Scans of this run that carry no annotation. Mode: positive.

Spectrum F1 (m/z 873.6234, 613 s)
873.623:999 871.946:7 563.391:7 447.303:6 389.259:6 505.346:6 871.617:6 621.435:6

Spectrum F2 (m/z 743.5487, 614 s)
740.261:999 740.514:904 226.958:542 467.320:529 496.342:469 438.297:459 741.022:391 740.762:374 740.026:321 737.523:320 265.966:314 409.279:307 525.369:285 621.431:278 438.799:277 729.259:260 467.814:246 380.253:237 447.306:234 331.218:229 741.505:221 554.381:220 554.893:215 563.395:195 409.777:190 371.249:189 313.206:184

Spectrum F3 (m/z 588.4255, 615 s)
505.348:999 447.300:894 226.956:839 389.256:829 563.391:738 331.216:724 117.091:702 438.308:664 216.929:541 588.420:536 371.250:518

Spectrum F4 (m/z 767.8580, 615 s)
745.197:999 744.862:953 745.532:613 745.866:372 226.957:235 746.195:137 362.934:60 746.531:52 158.969:50 764.206:50 764.539:45 765.546:32

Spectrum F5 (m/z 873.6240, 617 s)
873.623:999 563.388:8 679.472:6 447.305:6 621.430:5 505.346:5

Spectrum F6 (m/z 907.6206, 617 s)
873.622:999 874.126:921 874.628:545 875.127:226 875.630:72 226.959:64 872.623:47 873.111:33 876.132:30

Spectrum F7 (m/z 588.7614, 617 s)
389.259:999 447.301:749 505.344:560 331.214:491 313.212:468 563.383:434 467.319:427 409.277:420 226.957:391

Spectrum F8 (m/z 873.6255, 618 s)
873.624:999 621.437:6 447.304:6 679.476:5 563.383:5 505.345:5 389.258:5

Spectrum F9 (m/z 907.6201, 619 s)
873.626:999 874.126:983 874.630:609 875.127:239 226.957:85 875.632:71 362.935:44 903.648:42 876.128:36 430.922:35 886.618:30

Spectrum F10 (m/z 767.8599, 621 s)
745.197:999 744.864:879 745.532:650 745.867:328 226.958:194 746.206:143 764.549:68 764.211:56 362.936:52 764.876:44 746.537:44

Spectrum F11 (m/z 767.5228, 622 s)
745.198:999 744.863:784 745.531:695 745.865:419 226.957:188 746.198:157 764.209:133 764.541:121 763.876:51 746.539:46 764.880:46 362.933:40 158.968:36 765.536:30

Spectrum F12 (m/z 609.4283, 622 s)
609.427:999 590.078:46 590.415:43 158.968:33 607.534:29 337.116:20 265.969:20 226.959:19 590.751:16 607.920:15 129.988:15 270.980:12 135.010:11

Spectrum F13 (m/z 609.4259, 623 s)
609.426:999 590.083:38 590.415:29 158.967:27 129.990:27 337.110:27 607.544:27 265.970:25 135.007:21 226.956:19 90.979:18 590.756:15 200.959:12 447.301:10 591.082:9 216.925:9 409.274:9 338.112:8 117.093:8 351.240:8 606.432:7

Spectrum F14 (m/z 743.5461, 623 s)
740.513:999 740.259:894 226.958:787 496.343:725 409.275:605 438.299:596 737.517:574 496.846:498 265.969:483 447.306:461 740.021:411 467.318:410 741.009:406 679.473:403 525.364:398 740.753:396 563.389:350 186.129:349 380.254:337 389.259:328 438.801:323 729.757:308 505.349:294 409.779:284 729.255:283 525.867:275

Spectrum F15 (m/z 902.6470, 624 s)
902.645:999 873.626:70 874.124:55 226.958:44 430.922:20 874.631:18 362.932:16 900.966:15 175.137:10 621.430:9 157.126:8 737.519:8 679.474:8 294.944:8 744.867:7 498.912:7 354.910:7 158.966:6 216.929:6 745.213:6 215.151:6 157.106:5 186.127:5 899.652:5

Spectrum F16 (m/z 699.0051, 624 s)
699.006:999 226.957:610 158.969:135 696.482:134 362.934:78 696.237:77 695.988:72 696.727:55 697.489:51 681.722:48 430.923:47 681.478:44 294.948:40 681.968:38 218.921:34 682.209:29 90.978:28 227.957:27

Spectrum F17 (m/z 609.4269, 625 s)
609.427:999 226.956:16 158.969:9 607.537:8 590.417:8 389.260:8 90.978:7 337.117:6 265.965:6 607.923:6 505.349:6 447.306:6

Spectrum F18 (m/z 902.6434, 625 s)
902.645:999 873.624:22 226.956:17 874.124:15 362.936:11 430.922:11 874.630:9 157.124:8 389.260:8 563.390:7 447.304:7 117.094:7 737.520:7 900.960:6 175.136:6 901.137:6 679.490:6 795.562:6 505.346:5

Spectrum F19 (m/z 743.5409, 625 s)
740.513:999 740.766:567 740.256:555 265.968:545 438.296:511 226.956:471 496.338:460 467.322:442 741.511:428 554.387:424 409.271:390 740.010:374 525.364:373 679.470:367 380.253:346 737.522:309 158.968:306 525.862:306 505.347:275 409.781:260 467.824:260 740.183:242 313.205:241 351.233:237 389.258:228 729.245:227 729.500:217 554.885:211

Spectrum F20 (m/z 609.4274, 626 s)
609.427:999 447.303:6 389.257:6

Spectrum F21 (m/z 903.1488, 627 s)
903.146:999 901.636:61 226.955:9 679.468:9 505.348:8 737.519:8 901.296:7 621.430:7 563.388:6 430.925:6

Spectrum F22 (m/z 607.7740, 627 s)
265.970:999 226.956:778 447.306:545 129.991:542 389.258:419 563.390:414 117.094:388 158.968:371 90.979:338 409.274:324 467.321:324 186.127:287 554.388:272 448.306:270 604.478:253

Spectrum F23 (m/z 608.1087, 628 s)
158.969:999 505.346:989 226.957:946 265.970:941 447.304:886 389.259:874 563.386:821 438.294:749 605.438:593 200.956:531 331.218:513 129.991:486 467.318:461 337.112:448 409.277:421

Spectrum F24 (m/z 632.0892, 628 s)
609.761:999 609.426:859 226.957:761 610.097:717 610.427:291 158.967:273 90.979:170 610.765:70 608.749:51 609.086:50 362.936:33

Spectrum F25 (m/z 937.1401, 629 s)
902.645:999 903.145:962 903.650:471 904.148:233 904.649:68 902.139:47 226.954:41 901.635:36

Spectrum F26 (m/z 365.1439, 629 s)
365.143:999 90.978:544 158.968:283 226.955:126 105.035:63 243.105:61 363.225:34 163.081:25 161.021:20 162.058:19

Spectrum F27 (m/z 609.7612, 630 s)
609.761:999 447.303:6

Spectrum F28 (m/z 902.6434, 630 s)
902.644:999 737.516:7 226.957:7 505.344:7 563.388:6 447.304:5 679.474:5 621.434:5

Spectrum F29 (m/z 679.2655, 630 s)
365.144:999 337.112:457 366.148:250 338.115:106 158.968:42 677.475:33

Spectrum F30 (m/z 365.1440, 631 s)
365.144:999 90.978:561 158.968:294 226.954:138 243.105:57 161.024:33 163.077:23

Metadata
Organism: Homo sapiens
Mass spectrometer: impact
Study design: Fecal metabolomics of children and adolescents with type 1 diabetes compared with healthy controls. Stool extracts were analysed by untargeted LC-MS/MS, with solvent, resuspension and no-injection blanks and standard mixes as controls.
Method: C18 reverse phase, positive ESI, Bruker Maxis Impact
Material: feces
Extract: methanol-water (1:1)
Clinical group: type 1 diabetes
Project: SEED Grants - - Fecal
Keywords: GNPS, SEED Grants, Metabolomics, Fecal
